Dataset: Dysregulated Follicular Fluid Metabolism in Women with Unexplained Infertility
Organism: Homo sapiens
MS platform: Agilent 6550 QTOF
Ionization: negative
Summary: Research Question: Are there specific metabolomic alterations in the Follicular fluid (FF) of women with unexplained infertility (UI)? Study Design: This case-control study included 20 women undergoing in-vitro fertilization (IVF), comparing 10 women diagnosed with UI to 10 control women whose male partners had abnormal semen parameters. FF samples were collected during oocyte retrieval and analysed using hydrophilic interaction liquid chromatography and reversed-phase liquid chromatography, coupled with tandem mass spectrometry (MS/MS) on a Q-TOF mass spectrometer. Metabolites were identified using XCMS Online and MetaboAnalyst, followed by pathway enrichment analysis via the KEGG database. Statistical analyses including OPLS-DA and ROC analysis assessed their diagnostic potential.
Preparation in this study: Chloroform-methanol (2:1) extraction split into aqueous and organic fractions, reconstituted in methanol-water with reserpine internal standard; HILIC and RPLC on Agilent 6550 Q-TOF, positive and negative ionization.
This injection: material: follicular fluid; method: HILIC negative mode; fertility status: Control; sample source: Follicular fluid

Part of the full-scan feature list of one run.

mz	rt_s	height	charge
248.968	1273	3.4e6	1
471.933	1273	6.3e3	-
560.865	1273	2.8e3	-
241.044	1276	3.2e3	-
346.864	1278	2.2e3	-
430.970	1278	2.1e3	-
348.862	1278	2.0e3	-
479.347	1281	2.5e3	1
493.362	1281	2.0e3	-
380.977	1281	1.7e3	-
135.967	1284	1.1e4	-
529.295	1284	3.1e3	-
180.985	1284	2.9e3	-
513.301	1284	2.0e3	-
467.299	1284	1.7e3	-
337.198	1288	2.8e4	1
381.224	1288	1.6e4	1
251.015	1288	1.3e4	-
421.219	1288	1.0e4	1
441.244	1288	1.0e4	1
425.250	1288	8.7e3	-
485.270	1288	5.4e3	-
469.276	1288	3.9e3	-
130.989	1288	3.0e3	-
196.981	1288	2.7e3	-
230.982	1288	2.4e3	-
192.986	1288	2.4e3	-
280.980	1288	2.3e3	-
339.194	1292	1.7e5	-
293.173	1292	1.5e5	1
309.168	1292	7.6e4	1
353.194	1292	4.6e4	1
397.219	1292	2.0e4	1
321.204	1292	9.3e3	1
489.268	1292	3.1e3	-
351.131	1292	2.3e3	-
265.143	1295	4.8e5	1
341.192	1295	8.2e3	1
323.100	1295	6.5e3	-
339.073	1295	2.3e3	-
279.156	1295	1.9e3	-
118.989	1295	1.8e3	-
325.178	1300	2.3e5	1
465.296	1300	1.7e4	1
399.110	1300	2.4e3	-
170.984	1300	2.2e3	-
279.120	1303	2.2e3	-
385.132	1304	2.8e3	-
161.006	1304	2.0e3	-
311.163	1305	2.5e5	1
371.108	1305	3.2e3	1
385.095	1305	2.4e3	-
369.120	1307	7.5e3	1
152.984	1311	3.5e3	-
297.147	1314	7.9e4	1
473.274	1314	1.7e4	1
355.105	1315	3.2e3	-
275.163	1315	2.0e3	-
112.982	1316	1.9e4	-
590.436	1316	9.7e3	1
616.451	1316	4.2e3	1
323.161	1318	2.6e3	-
413.125	1318	2.0e3	-
126.902	1321	2.8e5	-
604.452	1321	3.7e4	1
397.151	1321	5.4e3	1
663.422	1321	2.2e3	1
307.152	1321	2.2e3	-
691.451	1321	2.0e3	1
196.838	1321	1.9e3	-
340.197	1325	2.9e4	-
618.467	1325	1.2e4	1
383.135	1326	6.9e3	1
212.001	1327	2.2e3	-
287.116	1327	1.7e3	-
146.984	1332	2.1e3	-
213.959	1332	2.0e3	-
110.972	1346	6.0e3	-
371.099	1348	1.8e3	-
199.002	1358	5.3e3	-
